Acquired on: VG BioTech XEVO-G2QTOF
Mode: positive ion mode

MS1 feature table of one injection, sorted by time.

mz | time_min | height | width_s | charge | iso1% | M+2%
285.221 | 5.05 | 2.4e2 | 18 | - | - | -
145.101 | 5.05 | 2.1e2 | 5 | - | - | -
321.243 | 5.05 | 2.0e2 | 5 | - | - | -
121.100 | 5.05 | 2.0e2 | 16 | - | - | -
235.165 | 5.05 | 1.7e2 | 9 | - | - | -
209.153 | 5.06 | 2.8e2 | 11 | - | - | -
581.205 | 5.06 | 2.4e2 | 6 | - | - | -
339.252 | 5.06 | 2.3e2 | 5 | - | - | -
664.234 | 5.06 | 1.8e2 | 8 | - | - | -
159.118 | 5.06 | 1.6e2 | 18 | - | - | -
620.294 | 5.06 | 1.5e2 | 8 | - | - | -
125.095 | 5.06 | 1.3e2 | 13 | - | - | -
139.113 | 5.06 | 1.3e2 | 14 | - | - | -
497.180 | 5.08 | 2.2e2 | 9 | - | - | -
449.103 | 5.08 | 2.1e2 | 17 | - | - | -
333.095 | 5.08 | 1.3e2 | 12 | - | - | -
761.146 | 5.08 | 1.3e2 | 9 | - | - | -
650.288 | 5.10 | 4.6e2 | 4 | - | - | -
439.252 | 5.10 | 2.5e2 | 7 | - | - | -
164.038 | 5.10 | 2.2e2 | 12 | - | - | -
1259.361 | 5.12 | 3.9e2 | 5 | - | - | -
417.146 | 5.12 | 1.3e2 | 12 | - | - | -
650.177 | 5.14 | 4.7e2 | 5 | - | - | -
512.188 | 5.14 | 3.5e2 | 10 | - | - | -
463.178 | 5.14 | 2.8e2 | 10 | - | - | -
177.161 | 5.14 | 2.1e2 | 10 | - | - | -
321.238 | 5.14 | 2.0e2 | 19 | - | - | -
221.186 | 5.14 | 1.4e2 | 13 | - | - | -
649.199 | 5.18 | 4.7e2 | 10 | - | - | -
618.260 | 5.18 | 2.7e2 | 9 | - | - | -
761.117 | 5.18 | 1.6e2 | 10 | - | - | -
708.242 | 5.20 | 2.9e2 | 6 | - | - | -
663.131 | 5.20 | 1.9e2 | 10 | - | - | -
707.216 | 5.22 | 2.4e2 | 11 | - | - | -
109.101 | 5.22 | 2.2e2 | 9 | - | - | -
299.202 | 5.22 | 1.6e2 | 8 | - | - | -
147.120 | 5.22 | 1.5e2 | 12 | - | - | -
787.321 | 5.22 | 1.3e2 | 11 | - | - | -
624.144 | 5.22 | 1.3e2 | 9 | - | - | -
491.353 | 5.22 | 1.1e2 | 5 | - | - | -
643.282 | 5.24 | 3.7e2 | 8 | - | - | -
135.117 | 5.24 | 2.8e2 | 15 | - | - | -
670.218 | 5.24 | 1.8e2 | 5 | - | - | -
473.167 | 5.24 | 1.5e2 | 7 | - | - | -
648.232 | 5.24 | 1.4e2 | 13 | - | - | -
663.113 | 5.25 | 2.9e2 | 7 | - | - | -
644.210 | 5.25 | 2.4e2 | 5 | - | - | -
149.133 | 5.25 | 1.7e2 | 12 | - | - | -
225.147 | 5.25 | 1.4e2 | 8 | - | - | -
626.175 | 5.25 | 1.3e2 | 9 | - | - | -
207.138 | 5.25 | 1.2e2 | 14 | - | - | -
551.286 | 5.26 | 3.6e2 | 7 | - | - | -
625.150 | 5.26 | 2.4e2 | 6 | - | - | -
305.251 | 5.26 | 1.9e2 | 20 | - | - | -
1117.358 | 5.26 | 1.8e2 | 8 | - | - | -
173.131 | 5.26 | 1.7e2 | 7 | - | - | -
573.149 | 5.30 | 3.7e2 | 9 | - | - | -
449.194 | 5.30 | 2.4e2 | 6 | - | - | -
203.182 | 5.30 | 2.0e2 | 7 | - | - | -
467.252 | 5.30 | 1.9e2 | 9 | - | - | -
211.131 | 5.30 | 1.4e2 | 10 | - | - | -
467.234 | 5.30 | 1.4e2 | 7 | - | - | -
317.207 | 5.30 | 1.2e2 | 11 | - | - | -
627.281 | 5.32 | 3.8e2 | 3 | - | - | -
594.151 | 5.32 | 3.8e2 | 8 | - | - | -
612.167 | 5.32 | 3.4e2 | 5 | - | - | -
305.246 | 5.32 | 2.7e2 | 19 | - | - | -
644.189 | 5.32 | 1.5e2 | 14 | - | - | -
177.054 | 5.32 | 1.5e2 | 9 | - | - | -
514.213 | 5.32 | 1.2e2 | 10 | - | - | -
287.238 | 5.33 | 3.2e2 | 11 | - | - | -
613.260 | 5.33 | 2.5e2 | 8 | - | - | -
137.096 | 5.33 | 2.1e2 | 7 | - | - | -
628.277 | 5.33 | 1.6e2 | 9 | - | - | -
319.223 | 5.33 | 1.4e2 | 10 | - | - | -
662.221 | 5.35 | 4.5e2 | 5 | - | - | -
247.169 | 5.35 | 3.5e2 | 9 | - | - | -
307.175 | 5.35 | 1.6e2 | 9 | - | - | -
537.208 | 5.35 | 1.2e2 | 9 | - | - | -
269.226 | 5.38 | 4.0e2 | 10 | - | - | -
612.257 | 5.38 | 2.3e2 | 6 | - | - | -
155.105 | 5.38 | 2.1e2 | 10 | - | - | -
157.120 | 5.38 | 1.8e2 | 9 | - | - | -
555.237 | 5.38 | 1.7e2 | 11 | - | - | -
147.114 | 5.38 | 1.6e2 | 13 | - | - | -
662.235 | 5.39 | 3.6e2 | 14 | 1 | 59 | -
557.225 | 5.39 | 1.6e2 | 9 | - | - | -
495.202 | 5.42 | 3.6e2 | 16 | - | - | -
579.185 | 5.42 | 2.2e2 | 10 | - | - | -
497.230 | 5.42 | 2.0e2 | 11 | - | - | -
443.234 | 5.42 | 1.3e2 | 13 | - | - | -
127.039 | 5.43 | 1.4e2 | 32 | - | - | -
466.261 | 5.45 | 4.0e2 | 11 | - | - | -
512.240 | 5.45 | 3.7e2 | 4 | - | - | -
137.131 | 5.45 | 3.5e2 | 11 | - | - | -
249.149 | 5.45 | 1.9e2 | 13 | - | - | -
1169.377 | 5.46 | 4.3e2 | 9 | - | - | -
466.268 | 5.46 | 4.3e2 | 10 | - | - | -
611.184 | 5.46 | 3.5e2 | 8 | - | - | -
568.207 | 5.46 | 3.4e2 | 11 | - | - | -
